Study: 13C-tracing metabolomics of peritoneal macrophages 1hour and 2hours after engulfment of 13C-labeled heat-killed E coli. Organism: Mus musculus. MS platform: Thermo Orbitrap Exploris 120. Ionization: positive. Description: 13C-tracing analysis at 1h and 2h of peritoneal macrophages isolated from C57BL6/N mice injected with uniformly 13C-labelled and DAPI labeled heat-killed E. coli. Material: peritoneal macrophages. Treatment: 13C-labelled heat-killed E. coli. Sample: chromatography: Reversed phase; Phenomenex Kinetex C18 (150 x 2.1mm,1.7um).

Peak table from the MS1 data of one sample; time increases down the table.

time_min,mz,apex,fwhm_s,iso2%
2.86,215.139,4.0e4,8,-
2.87,168.113,5.1e4,5,-
2.87,87.092,7.3e5,1,-
2.87,97.076,7.0e5,1,-
2.87,136.087,2.4e5,1,-
2.87,113.107,1.9e5,1,-
2.88,207.018,2.5e5,49,-
2.88,70.048,4.7e4,10,-
2.88,232.182,4.4e4,2,-
2.91,175.098,1.5e5,2,-
2.91,466.329,1.3e5,5,-
2.91,369.384,1.2e5,21,-
2.91,760.577,1.1e5,2,-
2.91,216.124,5.8e4,12,-
2.91,112.520,1.3e5,3,-
2.91,733.558,1.2e5,37,-
2.91,130.134,6.4e4,5,-
2.92,97.076,1.0e6,3,-
2.92,112.087,8.5e5,2,-
2.92,153.114,8.5e5,3,-
2.92,111.092,7.9e5,3,-
2.92,138.103,3.9e5,2,-
2.92,99.092,3.1e5,2,-
2.92,74.060,2.3e5,2,-
2.92,70.065,1.6e5,2,-
2.92,103.087,1.3e5,2,-
2.92,115.087,1.2e5,3,-
2.92,139.098,1.2e5,2,-
2.92,142.134,1.1e5,4,-
2.92,156.113,6.4e4,3,-
2.92,117.066,6.1e4,18,-
2.92,130.098,5.7e4,6,-
2.92,108.056,5.4e4,12,-
2.92,716.552,5.8e4,2,-
2.92,133.033,5.1e4,20,-
2.92,136.022,4.2e4,7,-
2.92,105.043,4.2e4,18,-
2.93,110.522,7.5e4,9,-
2.93,376.319,5.6e4,1,-
2.93,123.079,4.4e5,1,-
2.93,113.107,3.4e5,2,-
2.93,140.118,3.3e5,2,-
2.93,114.103,2.2e5,2,-
2.93,150.103,2.2e5,1,-
2.93,98.072,1.9e5,1,-
2.93,228.196,1.9e5,2,-
2.93,107.061,1.8e5,2,-
2.93,125.107,1.7e5,3,-
2.93,156.150,1.1e5,3,-
2.93,139.123,7.2e4,13,-
2.93,123.092,7.0e4,9,-
2.93,129.122,6.8e4,7,-
2.93,171.160,6.7e4,2,-
2.93,154.117,6.4e4,6,-
2.93,127.123,6.4e4,10,-
2.93,134.071,6.2e4,13,-
2.93,168.150,5.0e4,9,-
2.93,141.066,4.7e4,5,-
2.93,180.149,4.4e4,5,-
2.93,237.182,4.2e4,11,-
2.93,413.324,3.0e5,2,-
2.93,226.180,2.9e5,2,-
2.93,672.526,9.1e4,2,-
2.93,209.154,7.9e4,2,-
2.93,208.170,5.8e4,2,-
2.93,191.143,4.4e4,1,-
2.94,408.308,1.8e5,2,-
2.94,357.147,1.1e5,10,-
2.94,641.196,8.0e4,5,-
2.94,537.422,7.2e4,2,-
2.94,228.008,5.7e4,38,-
2.95,628.500,1.3e5,2,-
2.95,640.195,1.6e5,6,-
2.95,824.653,4.1e4,22,-
2.96,101.071,6.6e5,3,-
2.96,140.082,5.0e5,3,-
2.96,101.035,4.7e5,3,-
2.96,123.079,3.8e5,3,-
2.96,95.061,1.9e5,3,-
2.96,115.050,1.7e5,3,-
2.96,72.044,4.5e4,3,-
2.96,108.068,4.1e4,19,-
2.96,110.071,8.5e5,3,-
2.96,584.474,1.8e5,2,-
2.96,70.065,1.1e5,2,-
2.96,119.082,8.1e4,2,-
2.96,127.106,8.0e4,8,-
2.96,100.063,4.7e4,7,-
2.97,129.102,5.7e4,4,-
2.97,522.597,4.0e4,15,-
2.97,540.447,2.3e5,2,-
2.97,439.339,4.8e4,1,-
2.97,207.160,4.7e4,6,-
2.97,168.113,4.4e4,7,-
2.97,545.403,4.0e4,2,-
2.98,122.071,3.9e5,3,-
2.98,169.145,2.5e5,6,-
2.98,177.113,1.9e5,5,-
2.98,131.082,1.7e5,2,-
2.99,244.191,1.6e5,2,-
2.99,408.308,9.9e4,2,-
2.99,501.376,8.9e4,2,-
2.99,216.124,4.7e4,4,-
2.99,496.421,2.8e5,2,-
2.99,228.196,2.7e5,2,-
2.99,226.180,1.6e5,2,-
2.99,209.154,4.8e4,2,-
3.00,452.395,2.2e5,2,-
3.00,457.350,1.6e5,2,-
3.00,112.520,1.2e5,6,-
3.01,413.324,1.7e5,2,-
3.01,408.368,1.7e5,2,-
3.01,391.342,4.0e4,2,-
3.02,151.098,4.8e5,6,-
3.02,149.082,3.2e5,6,-
3.02,180.124,1.8e5,6,-
3.02,181.145,1.8e5,6,-
3.02,190.109,1.7e5,6,-
3.02,175.098,1.6e5,2,-
3.02,208.156,1.4e5,8,-
3.02,312.362,5.3e4,13,-
3.02,193.108,4.5e4,6,-
3.02,174.090,4.5e4,2,-
3.02,144.113,4.3e4,4,-
3.02,197.103,4.2e4,2,-
3.02,550.406,3.9e4,2,-
3.02,768.555,4.5e5,24,-
3.03,369.298,1.4e5,2,-
3.03,175.098,1.4e5,3,-
3.03,364.342,1.2e5,2,-
3.03,200.093,1.1e5,4,-
3.03,347.316,5.5e4,2,-
3.03,528.393,5.0e4,1,-
3.03,180.149,4.1e4,4,-
3.03,393.206,2.6e5,2,-
3.04,125.090,1.3e5,3,-
3.04,112.520,1.2e5,9,-
3.04,415.188,1.7e5,2,-
3.04,836.518,1.1e5,22,-
3.04,427.267,6.4e4,6,-
3.05,768.590,9.1e5,46,13
3.05,553.390,8.5e5,10,6
3.05,832.585,7.0e5,13,-
3.05,854.568,5.4e5,3,17
3.05,780.552,5.4e5,2,-
3.05,810.601,5.0e5,50,-
3.05,754.536,3.7e5,2,-
3.05,742.573,3.0e5,2,-
3.05,778.536,2.5e5,2,-
3.05,835.667,2.2e5,6,24
3.05,726.561,2.1e5,3,-
3.05,815.540,2.0e5,17,-
3.05,790.538,1.6e5,16,-
3.05,301.075,1.5e5,2,-
3.05,876.552,1.3e5,2,-
3.05,880.583,1.2e5,2,-
3.05,728.521,1.2e5,2,-
3.05,92.062,1.0e5,2,-
3.05,89.395,8.7e4,2,-
3.05,833.650,8.0e4,4,-
3.05,89.619,6.4e4,21,-
3.05,896.539,5.8e4,9,-
3.05,752.521,5.6e4,2,-
3.05,846.635,5.4e4,1,-
3.05,90.733,4.9e4,2,-
3.05,87.842,4.7e4,1,-
3.05,92.173,4.3e4,1,-
3.05,686.440,4.2e4,3,-
3.05,90.977,8.9e5,11,-
3.05,140.068,3.1e5,2,-
3.05,395.220,1.4e5,2,45
3.05,605.383,7.9e4,2,-
3.05,80.948,7.3e4,6,-
3.05,353.230,5.6e4,6,-
3.05,506.379,5.5e4,2,-
3.05,872.539,5.2e4,5,-
3.05,194.118,4.5e4,3,-
3.05,723.542,4.1e4,1,-
3.06,560.502,9.9e5,8,10
3.06,120.026,4.5e4,12,-
3.06,817.500,4.0e4,17,-
3.06,126.103,8.5e5,2,-
3.06,112.087,6.1e5,2,-
3.06,111.092,5.6e5,2,-
3.06,136.087,2.6e5,1,-
3.06,128.118,8.7e5,2,-
3.06,87.092,6.8e5,2,-
3.06,484.366,7.5e4,2,-
3.06,812.544,4.1e4,12,-
3.07,520.509,2.2e5,9,-
3.07,862.626,1.8e5,3,-
3.07,884.608,1.5e5,4,-
3.07,814.536,4.2e5,16,-
3.07,88.062,5.8e4,15,-
3.07,837.522,5.6e4,15,-
3.07,819.573,4.4e4,5,-
3.08,406.329,6.8e4,4,-
3.08,462.353,6.4e4,1,-
3.08,464.831,4.6e4,2,-
3.08,538.520,9.8e5,9,9
